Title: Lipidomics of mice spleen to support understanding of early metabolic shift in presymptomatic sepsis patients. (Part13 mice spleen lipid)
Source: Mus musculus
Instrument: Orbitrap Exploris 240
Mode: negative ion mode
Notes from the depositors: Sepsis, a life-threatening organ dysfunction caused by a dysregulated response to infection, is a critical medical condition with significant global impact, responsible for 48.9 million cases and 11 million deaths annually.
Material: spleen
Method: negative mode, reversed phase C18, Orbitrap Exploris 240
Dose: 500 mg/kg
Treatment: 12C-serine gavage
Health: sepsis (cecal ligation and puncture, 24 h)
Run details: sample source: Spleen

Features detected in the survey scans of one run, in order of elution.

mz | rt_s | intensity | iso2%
397.003 | 45 | 3.2e5 | -
459.202 | 45 | 2.8e5 | -
351.034 | 45 | 2.8e5 | -
548.090 | 45 | 2.7e5 | -
382.949 | 45 | 2.3e5 | -
277.184 | 45 | 2.3e5 | -
351.217 | 45 | 2.2e5 | -
677.221 | 45 | 2.1e5 | -
291.200 | 45 | 2.1e5 | -
346.018 | 45 | 2.0e5 | -
325.076 | 45 | 2.0e5 | -
558.119 | 45 | 1.5e5 | -
456.992 | 45 | 1.4e5 | -
377.273 | 45 | 1.3e5 | -
305.216 | 45 | 1.2e5 | -
418.894 | 45 | 1.1e5 | -
226.007 | 46 | 7.4e5 | -
240.058 | 46 | 5.5e5 | -
227.005 | 46 | 5.3e5 | -
241.056 | 46 | 5.0e5 | -
493.242 | 46 | 4.0e5 | -
578.033 | 46 | 3.7e5 | -
338.984 | 46 | 3.4e5 | -
404.150 | 46 | 3.1e5 | -
384.950 | 46 | 2.6e5 | -
248.900 | 46 | 2.1e5 | -
381.950 | 46 | 1.8e5 | -
378.950 | 46 | 1.8e5 | -
476.011 | 46 | 1.7e5 | -
475.197 | 46 | 1.7e5 | -
502.137 | 46 | 1.6e5 | -
542.056 | 46 | 1.6e5 | -
431.967 | 46 | 1.4e5 | -
523.027 | 46 | 1.4e5 | -
400.945 | 46 | 1.4e5 | -
513.940 | 46 | 1.3e5 | -
429.050 | 46 | 1.2e5 | -
375.024 | 46 | 1.2e5 | -
447.058 | 46 | 1.1e5 | -
597.045 | 46 | 1.1e5 | -
227.492 | 46 | 9.7e4 | -
405.011 | 46 | 7.7e5 | 14
261.115 | 46 | 6.3e5 | -
530.043 | 46 | 5.0e5 | -
365.090 | 46 | 3.8e5 | -
608.036 | 46 | 3.7e5 | -
339.056 | 46 | 3.2e5 | -
434.872 | 46 | 3.0e5 | -
459.980 | 46 | 2.3e5 | -
427.989 | 46 | 1.5e5 | -
378.857 | 46 | 1.2e5 | -
339.992 | 46 | 1.2e5 | -
508.815 | 46 | 1.2e5 | -
431.026 | 47 | 7.3e5 | -
381.986 | 47 | 5.5e5 | -
327.034 | 47 | 4.5e5 | -
329.030 | 47 | 3.0e5 | -
371.041 | 47 | 2.6e5 | -
449.951 | 47 | 2.3e5 | -
398.035 | 47 | 2.0e5 | -
310.870 | 47 | 1.6e5 | -
670.251 | 47 | 1.5e5 | -
400.972 | 47 | 1.4e5 | -
369.080 | 47 | 1.1e5 | -
387.958 | 47 | 1.0e5 | -
397.944 | 47 | 9.8e4 | -
371.958 | 48 | 6.1e5 | -
293.087 | 48 | 4.5e5 | -
396.959 | 48 | 4.1e5 | -
371.065 | 48 | 4.0e5 | 32
377.946 | 48 | 3.6e5 | -
328.955 | 48 | 3.2e5 | -
451.969 | 48 | 2.6e5 | -
330.953 | 48 | 1.6e5 | -
638.833 | 48 | 1.2e5 | -
423.016 | 48 | 1.2e5 | -
399.036 | 48 | 4.5e5 | -
367.918 | 48 | 4.3e5 | -
417.961 | 48 | 2.0e5 | -
285.065 | 49 | 2.8e5 | -
434.010 | 49 | 2.0e5 | -
493.063 | 49 | 1.5e5 | -
700.803 | 49 | 1.3e5 | -
632.817 | 49 | 1.2e5 | -
682.055 | 49 | 1.1e5 | -
388.927 | 49 | 9.8e4 | -
399.901 | 50 | 6.9e5 | 92
429.987 | 50 | 6.0e5 | -
451.016 | 50 | 5.1e5 | 12
415.086 | 50 | 4.3e5 | -
605.989 | 50 | 4.3e5 | -
413.923 | 50 | 3.7e5 | -
417.046 | 50 | 3.7e5 | -
603.991 | 50 | 3.6e5 | -
391.963 | 50 | 2.9e5 | -
469.941 | 50 | 2.6e5 | 69
403.894 | 50 | 2.6e5 | -
459.912 | 50 | 2.5e5 | -
401.992 | 50 | 2.3e5 | -
283.066 | 50 | 2.2e5 | -
461.909 | 50 | 2.2e5 | -
469.021 | 50 | 1.9e5 | -
407.932 | 50 | 1.9e5 | -
386.931 | 50 | 1.6e5 | -
367.987 | 50 | 1.6e5 | -
445.041 | 50 | 1.6e5 | -
586.820 | 50 | 1.5e5 | -
622.052 | 50 | 1.3e5 | -
444.040 | 50 | 1.2e5 | -
416.049 | 50 | 9.4e4 | -
477.964 | 50 | 5.0e5 | 48
487.993 | 50 | 3.1e5 | 33
460.040 | 50 | 2.5e5 | -
432.936 | 50 | 1.4e5 | -
234.761 | 50 | 1.3e5 | -
311.223 | 50 | 1.3e5 | -
400.036 | 50 | 1.1e5 | -
325.996 | 51 | 6.1e5 | 55
530.087 | 51 | 4.2e5 | -
336.025 | 51 | 4.2e5 | -
511.162 | 51 | 3.7e5 | -
494.108 | 51 | 1.7e5 | -
346.054 | 51 | 1.4e5 | -
309.174 | 52 | 1.7e5 | -
461.037 | 52 | 1.7e5 | -
338.022 | 52 | 1.3e5 | -
652.062 | 52 | 7.2e5 | -
459.040 | 52 | 7.2e5 | -
299.026 | 52 | 3.5e5 | -
642.033 | 52 | 3.2e5 | -
568.128 | 52 | 3.2e5 | -
279.197 | 52 | 1.5e5 | -
441.937 | 53 | 7.2e5 | -
445.977 | 53 | 6.0e5 | -
606.057 | 53 | 5.8e5 | 34
451.966 | 53 | 5.5e5 | -
470.978 | 53 | 5.4e5 | 24
497.954 | 53 | 5.0e5 | 53
313.078 | 53 | 4.6e5 | -
460.950 | 53 | 4.0e5 | -
507.983 | 53 | 3.9e5 | -
473.054 | 53 | 3.9e5 | -
456.005 | 53 | 3.3e5 | -
479.029 | 53 | 3.1e5 | -
396.001 | 53 | 2.8e5 | -
497.035 | 53 | 2.2e5 | -
644.031 | 53 | 2.2e5 | -
445.060 | 53 | 2.0e5 | -
515.959 | 53 | 1.9e5 | -
312.172 | 53 | 1.9e5 | -
472.055 | 53 | 1.5e5 | -
491.979 | 53 | 1.0e5 | -
297.047 | 54 | 3.1e5 | -
401.051 | 54 | 2.6e5 | -
525.988 | 54 | 2.0e5 | -
462.946 | 54 | 2.0e5 | -
403.048 | 54 | 1.9e5 | -
353.200 | 54 | 1.6e5 | -
716.052 | 54 | 1.5e5 | -
397.001 | 54 | 1.4e5 | -
481.951 | 54 | 1.2e5 | -
489.014 | 54 | 2.9e5 | -
535.019 | 54 | 9.7e4 | -
666.060 | 55 | 6.1e5 | 40
211.009 | 55 | 1.2e5 | -
493.971 | 55 | 9.5e4 | -
427.922 | 56 | 3.3e5 | -
210.012 | 56 | 2.1e5 | -
456.963 | 56 | 1.9e5 | -
431.961 | 56 | 1.6e5 | -
446.934 | 56 | 1.3e5 | -
387.037 | 56 | 1.2e5 | -
592.042 | 56 | 1.1e5 | -
483.019 | 56 | 1.1e5 | -
473.074 | 58 | 1.6e5 | -
232.764 | 58 | 1.4e5 | -
325.184 | 58 | 6.5e5 | -
224.027 | 58 | 3.2e5 | -
207.837 | 58 | 2.8e5 | -
293.179 | 58 | 2.1e5 | -
461.950 | 58 | 1.2e5 | -
402.974 | 58 | 1.0e5 | -
501.099 | 60 | 5.0e5 | 13
537.076 | 60 | 1.0e5 | -
598.997 | 60 | 9.3e4 | -
313.078 | 61 | 6.1e5 | 16
538.315 | 61 | 2.6e5 | -
474.998 | 61 | 2.1e5 | -
499.943 | 61 | 1.9e5 | -
533.058 | 61 | 1.7e5 | 22
507.975 | 62 | 4.9e5 | 59
518.004 | 62 | 3.1e5 | 24
562.012 | 62 | 1.2e5 | 29
493.923 | 62 | 9.7e4 | 72
221.025 | 62 | 3.8e5 | -
299.002 | 62 | 2.7e5 | -
295.228 | 62 | 2.1e5 | -
654.236 | 62 | 1.1e5 | -
252.997 | 62 | 1.1e5 | -
494.245 | 62 | 1.0e5 | -
475.053 | 62 | 9.3e4 | -
525.967 | 63 | 5.4e5 | -
533.997 | 63 | 2.7e5 | -
656.318 | 63 | 2.1e5 | -
718.288 | 63 | 1.8e5 | -
343.227 | 63 | 1.1e5 | -
425.053 | 64 | 3.0e5 | -
427.050 | 64 | 1.4e5 | -
477.050 | 64 | 1.1e5 | -
435.082 | 64 | 7.6e5 | 23
589.978 | 64 | 2.0e5 | -
201.071 | 64 | 1.3e5 | -
547.939 | 64 | 1.2e5 | -
576.028 | 64 | 1.1e5 | -
504.309 | 64 | 1.1e5 | -
754.094 | 64 | 1.0e5 | -
306.938 | 64 | 9.5e4 | -
515.958 | 65 | 7.1e5 | -
571.973 | 65 | 6.7e5 | 63
517.968 | 65 | 6.5e5 | 28
519.995 | 65 | 6.3e5 | -
582.002 | 65 | 6.3e5 | 28
831.111 | 65 | 6.1e5 | -
544.997 | 65 | 4.9e5 | 30
497.910 | 65 | 4.5e5 | 74
203.087 | 65 | 4.4e5 | -
814.060 | 65 | 4.1e5 | 57
553.048 | 65 | 4.0e5 | 21
530.023 | 65 | 3.9e5 | -
864.090 | 65 | 3.7e5 | 82
547.073 | 65 | 3.5e5 | -
845.164 | 65 | 3.2e5 | 58
534.969 | 65 | 2.8e5 | 57
475.071 | 65 | 2.3e5 | 81
600.008 | 65 | 2.2e5 | -
614.346 | 65 | 2.2e5 | -
632.318 | 65 | 2.2e5 | -
549.010 | 65 | 2.0e5 | -
203.074 | 65 | 2.0e5 | -
519.078 | 65 | 2.0e5 | -
571.053 | 65 | 2.0e5 | -
784.993 | 65 | 1.8e5 | -
470.020 | 65 | 1.7e5 | -
546.074 | 65 | 1.6e5 | -
694.288 | 65 | 1.6e5 | -
549.936 | 65 | 1.3e5 | -
624.049 | 65 | 1.3e5 | -
614.020 | 65 | 1.2e5 | -
616.018 | 65 | 1.1e5 | -
762.275 | 65 | 1.0e5 | -
505.944 | 65 | 1.0e5 | -
713.300 | 65 | 1.0e5 | -
565.998 | 65 | 9.7e4 | -
441.222 | 65 | 5.4e5 | -
319.228 | 65 | 3.3e5 | -
568.265 | 65 | 2.6e5 | -
630.236 | 65 | 2.1e5 | -
337.206 | 65 | 1.2e5 | -
698.223 | 65 | 1.1e5 | -
221.155 | 66 | 4.2e5 | -
339.200 | 66 | 3.7e5 | -
398.072 | 67 | 1.3e5 | -
476.278 | 67 | 5.3e5 | -
526.294 | 68 | 3.7e5 | -
341.049 | 68 | 3.2e5 | -
257.819 | 68 | 1.6e5 | -
207.976 | 68 | 1.6e5 | -
551.983 | 68 | 1.4e5 | -
562.012 | 68 | 1.3e5 | -
658.230 | 68 | 1.1e5 | -
596.260 | 68 | 9.7e4 | -
219.845 | 69 | 6.4e5 | -
255.822 | 70 | 1.7e5 | -
609.039 | 70 | 9.8e4 | 25
590.346 | 71 | 2.5e5 | -
261.892 | 71 | 1.3e5 | -
205.840 | 71 | 3.1e5 | -
215.868 | 71 | 2.5e5 | -
554.288 | 71 | 2.2e5 | -
209.834 | 71 | 1.2e5 | -
223.839 | 71 | 9.3e4 | -
228.960 | 72 | 1.2e5 | -
502.294 | 74 | 1.1e5 | -
549.054 | 75 | 2.8e5 | 29
567.981 | 75 | 1.4e5 | 60
518.004 | 75 | 7.8e5 | -
505.980 | 75 | 1.4e5 | -
557.954 | 75 | 1.4e5 | 62
284.031 | 75 | 1.1e5 | -
371.066 | 75 | 1.1e5 | -
283.031 | 76 | 4.7e5 | -
501.940 | 76 | 2.2e5 | -
530.981 | 76 | 1.3e5 | 28
489.278 | 77 | 1.3e5 | -
473.282 | 77 | 7.3e5 | 5
239.949 | 78 | 1.0e5 | -
616.362 | 79 | 2.1e5 | -
225.897 | 79 | 1.2e5 | -
489.259 | 79 | 2.7e5 | -
204.974 | 79 | 1.6e5 | -
303.939 | 79 | 9.8e4 | -
255.233 | 80 | 1.6e5 | -
373.045 | 81 | 6.7e5 | -
426.031 | 81 | 6.5e5 | 74
436.060 | 81 | 6.3e5 | 33
563.069 | 81 | 6.0e5 | 28
587.960 | 81 | 4.4e5 | 88
581.996 | 81 | 3.4e5 | -
562.012 | 81 | 3.2e5 | 25
608.318 | 81 | 2.7e5 | -
579.063 | 81 | 2.7e5 | 38
515.956 | 81 | 2.6e5 | 16
571.970 | 81 | 2.4e5 | 73
519.996 | 81 | 2.1e5 | -
499.072 | 81 | 2.0e5 | 65
544.997 | 81 | 1.8e5 | 31
592.022 | 81 | 1.8e5 | -
742.181 | 81 | 1.6e5 | -
597.989 | 81 | 1.6e5 | -
446.088 | 81 | 1.5e5 | -
463.096 | 81 | 1.2e5 | -
534.968 | 81 | 1.2e5 | 60
828.112 | 81 | 1.2e5 | 40
591.954 | 81 | 1.1e5 | -
507.061 | 81 | 1.1e5 | -
547.073 | 81 | 1.0e5 | -
530.024 | 81 | 9.7e4 | -
430.025 | 81 | 9.7e4 | -
298.047 | 81 | 2.6e5 | -
670.288 | 81 | 2.1e5 | -
480.309 | 81 | 1.5e5 | -
299.044 | 81 | 1.5e5 | -
475.071 | 81 | 9.9e4 | 83
528.309 | 82 | 6.9e5 | 12
738.276 | 82 | 1.2e5 | -
549.017 | 83 | 2.1e5 | -
229.874 | 83 | 1.4e5 | -
229.921 | 83 | 1.2e5 | -
563.033 | 83 | 6.3e5 | 31
581.958 | 83 | 3.5e5 | 62
493.133 | 83 | 2.2e5 | -
567.942 | 83 | 1.1e5 | -
573.926 | 83 | 1.1e5 | -
512.057 | 83 | 1.0e5 | -
281.249 | 84 | 1.2e5 | -
663.997 | 85 | 2.8e5 | -
902.132 | 85 | 2.2e5 | -
641.377 | 85 | 2.1e5 | -
447.063 | 85 | 1.9e5 | -
640.016 | 85 | 1.7e5 | 67
201.071 | 85 | 1.2e5 | -
621.092 | 85 | 6.4e5 | 27
627.067 | 85 | 5.9e5 | 30
621.957 | 85 | 5.5e5 | -
203.087 | 85 | 5.4e5 | -
645.072 | 85 | 4.5e5 | 27
551.087 | 85 | 4.1e5 | 19
604.042 | 85 | 4.1e5 | -
497.093 | 85 | 4.0e5 | -
657.021 | 85 | 3.8e5 | 22
240.059 | 85 | 3.8e5 | -
593.097 | 85 | 3.6e5 | -
224.027 | 85 | 3.2e5 | -
241.056 | 85 | 2.7e5 | -
590.040 | 85 | 2.4e5 | -
203.074 | 85 | 2.3e5 | -
572.384 | 85 | 2.2e5 | -
225.025 | 85 | 2.2e5 | -
674.026 | 85 | 2.1e5 | -
975.156 | 85 | 1.9e5 | -
733.046 | 85 | 1.7e5 | -
499.091 | 85 | 1.7e5 | -
631.985 | 85 | 1.6e5 | -
507.121 | 85 | 1.5e5 | -
703.348 | 85 | 1.5e5 | -
688.039 | 85 | 1.4e5 | -
487.112 | 85 | 1.3e5 | -
613.000 | 85 | 1.2e5 | -
669.115 | 85 | 1.1e5 | -
623.029 | 85 | 9.7e4 | -
623.955 | 86 | 6.1e5 | 45
594.014 | 86 | 5.9e5 | -
656.021 | 86 | 5.2e5 | -
619.016 | 86 | 3.9e5 | 42
549.090 | 86 | 3.7e5 | -
583.986 | 86 | 3.5e5 | -
463.095 | 86 | 3.2e5 | 28
629.988 | 86 | 1.8e5 | -
974.155 | 86 | 1.4e5 | -
509.100 | 86 | 1.3e5 | -
665.995 | 86 | 1.2e5 | -
1035.133 | 86 | 1.2e5 | -
608.988 | 87 | 5.7e5 | 59
556.304 | 87 | 3.8e5 | -
620.093 | 87 | 1.9e5 | -
544.038 | 87 | 1.4e5 | -
630.990 | 87 | 1.2e5 | -
616.095 | 87 | 1.0e5 | -
489.829 | 87 | 1.0e5 | -
664.998 | 87 | 1.1e5 | -
